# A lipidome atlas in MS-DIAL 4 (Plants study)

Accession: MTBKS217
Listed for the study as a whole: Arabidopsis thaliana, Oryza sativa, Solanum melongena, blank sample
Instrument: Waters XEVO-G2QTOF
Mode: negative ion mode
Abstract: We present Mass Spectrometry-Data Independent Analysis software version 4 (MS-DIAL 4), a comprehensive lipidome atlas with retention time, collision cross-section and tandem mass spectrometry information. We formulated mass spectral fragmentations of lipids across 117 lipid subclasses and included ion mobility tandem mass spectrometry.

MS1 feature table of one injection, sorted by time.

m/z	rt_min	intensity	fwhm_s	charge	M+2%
160.8430	13.42	5.4e2	14	-	-
174.9561	13.42	5.0e2	6	-	-
341.0542	13.42	4.2e2	3	-	-
341.0468	13.43	5.5e2	2	-	-
320.7174	13.43	5.2e2	6	-	-
210.9534	13.43	6.1e2	2	-	-
142.8823	13.43	3.5e2	3	-	-
257.8196	13.43	3.0e2	4	-	-
125.8705	13.43	2.8e2	3	-	-
320.7132	13.44	5.7e2	2	-	-
205.8463	13.44	3.1e2	1	-	-
322.7165	13.44	4.1e2	7	-	-
134.8642	13.45	3.8e2	8	-	-
210.8953	13.45	2.7e2	1	-	-
189.8591	13.46	4.0e2	7	-	-
221.8456	13.46	3.8e2	2	-	-
228.9577	13.46	2.6e2	3	-	-
127.0526	13.47	3.3e2	2	-	-
137.0096	13.47	3.3e2	5	-	-
318.7193	13.47	2.8e2	1	-	-
261.8946	13.47	2.5e2	2	-	-
148.0525	13.47	3.0e2	1	-	-
141.8679	13.47	2.6e2	4	-	-
221.8440	13.48	5.1e2	4	-	-
257.8162	13.48	3.3e2	2	-	-
167.8773	13.48	2.5e2	2	-	-
100.9344	13.48	4.0e2	3	-	-
180.9219	13.48	3.6e2	2	-	-
324.7143	13.48	2.8e2	2	-	-
182.8339	13.48	2.8e2	2	-	-
162.8373	13.49	5.0e2	4	-	-
135.9050	13.49	2.8e2	2	-	-
124.0483	13.49	3.3e2	2	-	-
263.8909	13.49	2.4e2	3	-	-
136.0514	13.49	2.8e2	4	-	-
256.9567	13.50	7.1e2	7	-	-
143.8657	13.50	2.7e2	3	-	-
125.8747	13.50	2.4e2	4	-	-
221.8470	13.51	3.9e2	2	-	-
257.8202	13.51	2.5e2	2	-	-
298.9973	13.51	2.5e2	3	-	-
132.8697	13.52	3.4e2	2	-	-
144.8832	13.52	3.3e2	2	-	-
146.9414	13.52	4.6e2	3	-	-
189.8629	13.53	3.6e2	2	-	-
100.9311	13.54	2.9e2	1	-	-
303.9397	13.55	2.9e2	4	-	-
324.7153	13.55	2.7e2	3	-	-
158.9757	13.55	2.8e2	2	-	-
134.0330	13.55	4.2e2	1	-	-
148.0501	13.55	3.6e2	2	-	-
279.8563	13.55	2.5e2	3	-	-
299.0053	13.56	5.0e2	2	-	-
125.0363	13.56	2.5e2	3	-	-
215.8682	13.56	2.4e2	2	-	-
174.9531	13.57	4.6e2	3	-	-
182.9216	13.58	2.8e2	3	-	-
313.9684	13.58	2.4e2	2	-	-
160.8413	13.58	6.2e2	2	-	-
341.0442	13.58	3.9e2	2	-	-
205.8403	13.58	2.6e2	9	-	-
341.0511	13.59	5.0e2	4	-	-
146.9391	13.59	4.7e2	8	-	-
121.0381	13.59	3.4e2	2	-	-
217.8672	13.59	3.4e2	2	-	-
215.8708	13.59	3.2e2	2	-	-
324.7077	13.59	3.0e2	2	-	-
164.8378	13.59	2.6e2	2	-	-
100.9364	13.60	3.8e2	2	-	-
219.8479	13.60	6.8e2	1	-	-
189.8586	13.61	5.4e2	2	-	-
134.0367	13.61	2.8e2	1	-	-
229.8741	13.61	4.6e2	2	-	-
158.9780	13.61	3.4e2	3	-	-
322.7143	13.61	2.8e2	2	-	-
221.8441	13.61	5.6e2	7	-	-
261.8933	13.61	3.5e2	2	-	-
249.9752	13.61	2.6e2	4	-	-
324.7128	13.62	3.7e2	1	-	-
256.9599	13.62	6.5e2	3	-	-
257.8224	13.63	4.5e2	4	-	-
124.0524	13.63	2.8e2	4	-	-
206.9729	13.64	7.0e2	9	-	-
137.0087	13.64	3.7e2	2	-	-
134.8653	13.64	3.4e2	2	-	-
221.8411	13.65	6.7e2	4	-	-
134.0382	13.65	3.6e2	2	-	-
205.8432	13.65	3.3e2	2	-	-
106.0382	13.65	3.2e2	2	-	-
239.9020	13.65	2.4e2	3	-	-
207.8389	13.65	2.4e2	3	-	-
231.9316	13.65	3.1e2	1	-	-
132.8679	13.65	2.6e2	6	-	-
127.0505	13.66	2.4e2	2	-	-
158.9743	13.66	3.2e2	2	-	-
255.8222	13.66	3.1e2	5	-	-
125.8755	13.66	3.1e2	2	-	-
341.0438	13.67	4.6e2	4	-	-
125.8728	13.67	3.9e2	3	-	-
190.9289	13.67	2.4e2	7	-	-
